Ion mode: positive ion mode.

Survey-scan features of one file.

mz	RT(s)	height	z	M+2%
357.146	432	5.1e3	-	-
359.154	432	1.4e4	-	-
325.201	432	9.2e3	1	29
267.210	432	6.4e3	-	-
388.390	432	5.7e3	1	-
588.341	432	3.7e3	-	-
285.221	432	1.9e4	-	-
546.348	432	1.8e4	1	-
835.661	432	5.5e3	-	-
422.727	432	4.8e3	1	-
790.540	432	3.5e3	-	-
806.499	433	4.8e3	1	-
604.198	433	4.4e3	-	-
751.412	433	3.4e3	-	-
282.143	433	7.0e3	-	-
987.562	433	6.2e3	1	51
300.290	433	4.3e3	-	-
991.572	433	4.2e3	-	-
496.285	433	4.1e3	2	-
782.561	433	3.9e3	-	-
525.259	433	3.6e3	-	-
467.938	433	2.1e4	-	-
477.313	433	1.4e4	2	-
953.616	433	7.6e3	1	29
470.677	433	6.9e3	-	-
470.553	433	6.6e3	-	-
450.329	433	6.2e3	-	-
735.413	433	5.7e3	-	-
504.778	433	5.2e3	1	-
513.266	433	5.0e3	2	-
926.545	433	4.4e3	1	-
716.591	433	4.3e3	1	-
479.243	433	3.8e3	-	-
561.249	433	3.5e3	1	-
931.644	433	1.6e4	1	17
484.250	433	1.6e4	-	-
392.292	433	1.5e4	1	-
253.652	433	1.2e4	2	-
469.116	433	9.2e3	-	-
265.166	433	9.1e3	-	-
423.286	433	6.5e3	-	-
975.604	433	6.3e3	1	20
463.261	433	6.2e3	1	-
736.932	433	4.2e3	2	-
788.619	433	3.9e3	1	-
752.513	433	3.6e3	-	-
502.259	434	9.8e3	-	-
534.302	434	9.4e3	1	-
261.646	434	8.9e3	-	-
567.270	434	7.9e3	-	-
471.832	434	6.3e3	-	-
565.262	434	4.0e3	-	-
788.610	434	3.8e3	1	-
563.279	434	3.6e3	-	-
703.570	434	3.5e3	1	-
506.296	434	6.8e3	-	-
283.141	434	5.3e3	-	-
428.330	434	3.9e3	-	-
733.402	434	4.8e3	1	-
274.171	434	4.5e3	-	-
274.673	434	4.4e3	2	-
810.594	435	6.7e3	1	-
725.553	435	6.1e3	1	-
383.279	435	4.1e3	-	-
183.041	435	3.9e3	-	-
273.667	435	3.6e3	-	-
445.120	435	4.8e3	-	-
485.111	436	1.5e4	1	25
197.172	436	1.7e4	-	-
282.635	436	1.1e4	2	-
342.306	436	3.6e3	-	-
564.261	436	1.0e4	-	-
104.107	436	6.1e3	-	-
501.231	437	6.0e3	-	-
282.277	437	4.6e3	-	-
318.180	437	4.5e3	-	-
251.120	437	4.3e3	-	-
341.304	437	1.6e4	-	-
335.151	437	1.5e4	1	43
301.201	437	7.0e3	-	-
243.210	437	4.3e3	-	-
385.165	437	3.7e3	1	-
485.262	437	1.8e4	-	-
261.219	438	9.2e3	-	-
570.274	438	3.5e3	-	-
751.410	438	8.5e3	-	-
340.393	438	5.9e3	-	-
609.370	438	3.6e3	1	-
265.650	439	4.2e3	-	-
515.340	439	4.4e3	-	-
514.325	439	1.6e4	-	-
439.233	439	1.5e4	1	-
217.104	439	7.2e3	-	-
384.383	439	6.3e3	1	-
197.121	440	2.0e4	2	-
355.284	440	1.2e4	1	-
245.227	440	1.2e4	1	-
189.131	440	3.9e3	-	-
319.192	440	3.7e3	-	-
417.237	440	3.6e3	1	-
214.915	440	4.2e3	-	-
234.040	441	6.3e3	-	-
450.289	441	5.4e3	-	-
143.960	441	7.1e3	-	-
234.044	442	6.1e3	-	-
326.305	442	4.6e3	-	-
166.107	442	4.3e3	-	-
184.986	443	9.0e3	-	-
538.342	443	3.7e3	-	-
225.911	443	7.3e3	1	-
406.261	443	5.0e3	-	-
311.254	443	4.3e3	-	-
428.335	444	6.0e3	1	-
362.237	444	3.8e3	-	-
201.975	444	3.4e3	-	-
217.104	444	8.3e3	-	-
142.979	444	7.5e3	-	-
185.115	444	6.0e3	-	-
494.315	444	5.1e3	-	-
186.980	444	3.9e3	-	-
383.204	444	3.7e3	-	-
461.284	444	3.3e3	-	-
751.389	444	1.4e4	1	18
337.103	444	5.6e3	1	-
421.268	444	5.5e3	-	-
552.329	444	4.7e3	-	-
514.324	445	1.2e4	-	-
496.338	445	6.6e3	-	-
493.331	445	2.3e4	-	-
788.612	445	4.1e3	-	-
538.383	446	6.0e3	1	-
308.189	446	4.1e3	-	-
758.485	446	3.7e3	1	-
369.190	446	4.2e3	-	-
515.351	446	4.7e3	-	-
280.098	446	3.6e3	-	-
494.315	447	5.7e3	-	-
709.497	447	3.7e3	-	-
329.575	447	6.2e3	-	-
717.412	447	5.0e3	1	-
453.159	447	4.1e3	-	-
259.166	447	4.0e3	-	-
115.055	447	3.4e3	-	-
351.217	448	2.1e4	1	15
518.359	448	1.5e4	1	7
293.226	448	1.1e4	-	-
383.167	448	9.1e3	1	-
261.130	448	6.3e3	-	-
247.167	448	5.1e3	-	-
269.224	448	4.0e3	-	-
128.062	448	3.7e3	-	-
245.154	448	3.4e3	-	-
218.151	448	3.4e3	-	-
480.344	448	1.5e4	1	-
435.179	448	8.8e3	-	-
229.142	448	6.0e3	-	-
229.139	449	5.8e3	-	-
460.273	449	3.6e3	-	-
217.104	449	8.2e3	-	-
679.414	449	7.7e3	1	-
450.290	449	5.4e3	-	-
695.384	449	3.8e3	-	-
428.334	450	6.1e3	-	-
138.103	450	3.7e3	-	-
472.361	450	5.6e3	-	-
142.984	450	5.4e3	-	-
709.487	450	4.3e3	-	-
163.098	450	3.3e3	-	-
332.331	450	1.4e4	-	-
241.883	450	9.0e3	-	-
151.033	450	7.3e3	-	-
280.095	450	7.0e3	-	-
100.111	450	5.0e3	-	-
212.072	450	4.2e3	-	-
149.083	451	6.0e3	-	-
284.910	451	3.6e3	-	-
560.410	451	3.5e3	1	-
451.104	451	3.4e3	-	-
256.263	451	1.3e4	1	-
788.614	451	4.7e3	-	-
280.098	451	3.6e3	-	-
451.109	451	3.3e3	-	-
378.295	451	8.2e3	-	-
218.148	451	3.5e3	-	-
352.177	452	1.9e4	1	37
311.152	452	1.8e4	1	39
334.206	452	8.2e3	1	-
255.232	452	7.3e3	-	-
318.226	452	6.8e3	1	16
359.239	452	4.5e3	-	-
219.210	452	1.9e4	1	-
293.178	452	5.5e3	1	-
484.435	452	5.4e3	-	-
133.064	452	4.3e3	-	-
350.179	452	3.6e3	-	-
703.578	452	3.5e3	-	-
735.670	453	2.1e4	1	-
510.448	453	4.4e3	1	-
742.775	453	1.2e4	-	-
796.541	453	8.9e3	1	15
450.287	453	6.4e3	-	-
585.317	453	3.6e3	1	-
377.185	453	2.1e4	2	-
159.076	453	1.9e4	-	-
473.413	453	1.9e4	1	-
804.395	453	1.4e4	1	12
753.358	453	1.1e4	1	57
325.139	453	9.1e3	-	-
378.186	453	9.1e3	2	-
360.212	453	7.6e3	2	-
529.253	453	6.9e3	1	-
755.491	453	5.0e3	1	32
633.520	454	5.6e3	1	-
703.448	454	4.9e3	-	-
754.361	454	4.5e3	-	-
777.375	454	4.0e3	-	-
223.170	454	5.5e3	-	-
787.406	454	5.0e3	1	-
191.178	454	4.0e3	-	-
605.547	455	9.9e3	1	-
757.373	455	7.9e3	1	15
739.393	455	6.0e3	-	-
249.185	455	5.0e3	-	-
209.154	455	4.3e3	-	-
592.469	455	4.0e3	1	-
346.270	455	3.7e3	-	-
193.121	455	3.3e3	-	-
175.148	455	3.3e3	-	-
151.148	455	3.3e3	-	-
235.169	455	2.2e4	1	-
359.166	455	2.1e4	1	-
717.678	455	1.8e4	1	-
669.415	455	1.7e4	1	10
687.387	455	1.6e4	1	41
306.572	455	1.2e4	-	-
207.138	455	1.2e4	1	-
603.531	455	7.0e3	-	-
245.224	455	7.0e3	-	-
128.061	455	6.0e3	-	-
203.179	455	5.9e3	-	-
115.055	455	5.6e3	-	-
358.160	455	5.4e3	-	-
135.116	455	5.4e3	-	-
131.086	455	5.1e3	-	-
121.102	455	4.9e3	-	-
177.163	455	4.8e3	-	-
171.116	455	4.6e3	-	-
507.249	455	4.4e3	-	-
189.124	455	4.2e3	-	-
443.250	455	4.1e3	-	-
105.070	455	3.7e3	-	-
260.172	455	3.5e3	-	-
675.432	455	1.0e4	1	-
411.179	455	8.7e3	1	-
627.533	455	8.4e3	1	-
417.197	455	8.2e3	-	-
755.370	455	5.3e3	1	-
91.054	455	4.0e3	-	-
429.158	455	3.4e3	1	-
128.063	456	6.0e3	-	-
782.561	456	5.7e3	-	-
811.592	456	4.1e3	-	-
502.327	456	9.5e3	1	-
421.266	456	4.9e3	-	-
425.286	457	1.9e4	1	-
313.273	457	1.5e4	1	-
740.480	457	4.4e3	-	-
225.911	457	4.1e3	-	-
171.144	457	3.5e3	-	-
125.085	458	1.2e4	-	-
149.083	458	5.3e3	-	-
229.139	458	6.0e3	-	-
460.267	458	4.0e3	-	-
189.112	458	3.5e3	-	-
247.167	459	4.6e3	-	-
109.076	459	3.8e3	-	-
174.130	459	3.7e3	-	-
387.183	459	2.3e4	1	35
369.209	459	1.6e4	1	-
546.489	459	5.6e3	1	-
709.497	459	4.4e3	-	-
353.235	459	3.8e3	-	-
174.127	459	3.6e3	-	-
217.107	459	9.0e3	-	-
385.181	459	4.8e3	-	-
443.212	460	1.5e4	-	-
735.405	460	1.5e4	-	-
511.199	460	9.8e3	1	-
391.199	460	3.6e3	-	-
689.398	460	5.7e3	1	26
677.448	460	4.9e3	1	-
559.384	460	3.2e3	-	-
507.245	461	1.2e4	1	-
175.148	461	1.1e4	-	-
259.242	461	4.5e3	-	-
455.170	461	4.3e3	-	-
757.394	461	4.2e3	-	-
577.519	461	4.0e3	-	-
400.300	461	3.8e3	-	-
628.534	461	3.8e3	-	-
321.226	461	3.5e3	-	-
725.551	461	1.9e4	1	25
707.373	461	1.8e4	-	-
835.662	461	1.7e4	1	-
344.242	461	1.1e4	1	19
161.133	461	1.0e4	-	-
465.234	461	1.0e4	-	-
189.164	461	1.0e4	-	-
193.158	461	9.4e3	-	-
360.221	461	8.8e3	-	-
808.581	461	8.8e3	1	-
147.116	461	8.7e3	-	-
149.133	461	8.3e3	-	-
788.614	461	7.9e3	1	-
207.174	461	7.7e3	1	-
163.149	461	7.6e3	-	-
614.452	461	7.3e3	1	-
709.367	461	7.0e3	1	-
263.530	461	6.9e3	-	-
133.101	461	6.8e3	-	-
780.545	461	6.5e3	1	-
105.070	461	6.0e3	-	-
135.116	461	5.5e3	-	-
119.085	461	5.0e3	-	-
813.681	461	4.6e3	1	21
334.164	461	4.5e3	-	-
91.054	461	4.4e3	-	-
109.101	461	4.3e3	-	-
121.102	461	4.2e3	-	-
473.142	461	4.1e3	-	-
543.477	461	4.1e3	-	-
378.300	461	3.9e3	-	-
167.141	461	3.7e3	-	-
515.359	461	3.6e3	-	-
220.026	461	3.4e3	-	-
441.295	461	3.3e3	-	-
219.210	461	3.3e3	-	-
782.564	461	2.2e4	1	18
627.431	461	1.6e4	1	-
639.388	461	1.3e4	1	50
621.432	461	1.3e4	1	-
695.417	461	7.4e3	1	-
941.602	461	6.4e3	1	55
775.357	461	6.2e3	1	49
221.224	461	6.0e3	-	-
165.125	461	5.5e3	-	-
303.215	461	5.4e3	1	-
471.334	461	4.1e3	-	-
606.554	461	3.9e3	-	-
158.964	461	3.8e3	-	-
181.161	461	3.5e3	-	-
537.217	462	1.0e4	-	-
341.163	462	8.0e3	-	-
775.364	462	6.8e3	-	-
768.582	462	6.1e3	-	-
760.578	462	5.6e3	-	-
218.151	462	5.3e3	-	-
182.961	462	4.5e3	-	-
605.210	462	3.8e3	-	-
794.596	462	3.6e3	1	-
365.196	462	3.4e3	-	-
400.304	462	4.7e3	-	-
605.202	462	3.9e3	-	-
414.265	462	5.3e3	-	-
362.239	462	4.8e3	-	-
463.217	462	3.3e3	-	-
357.299	463	7.8e3	-	-
752.512	463	4.6e3	-	-
909.539	463	3.3e3	-	-
560.405	463	3.3e3	-	-
353.266	464	8.1e3	-	-
415.234	464	5.6e3	1	-
408.258	464	8.2e3	-	-
354.284	464	6.6e3	-	-
133.064	465	3.8e3	-	-
229.139	465	6.5e3	-	-
111.092	465	4.1e3	-	-
583.322	466	3.8e3	-	-
217.104	466	9.9e3	-	-
450.296	467	7.3e3	-	-
247.167	467	3.9e3	-	-
210.128	467	1.0e4	1	-
554.319	467	4.6e3	1	-
220.026	467	3.6e3	-	-
574.383	468	7.4e3	-	-
552.401	468	2.0e4	1	-
104.107	468	6.5e3	-	-
709.490	468	5.3e3	-	-
236.070	468	4.7e3	-	-
284.910	468	4.3e3	-	-
375.227	469	6.5e3	-	-
331.263	469	6.3e3	-	-
247.241	469	1.3e4	1	-
441.248	469	1.0e4	1	-
760.580	469	5.0e3	-	-
559.371	469	4.0e3	-	-
218.151	469	3.9e3	-	-
822.465	469	3.8e3	1	-
721.404	469	3.3e3	-	-
305.159	469	4.3e3	-	-
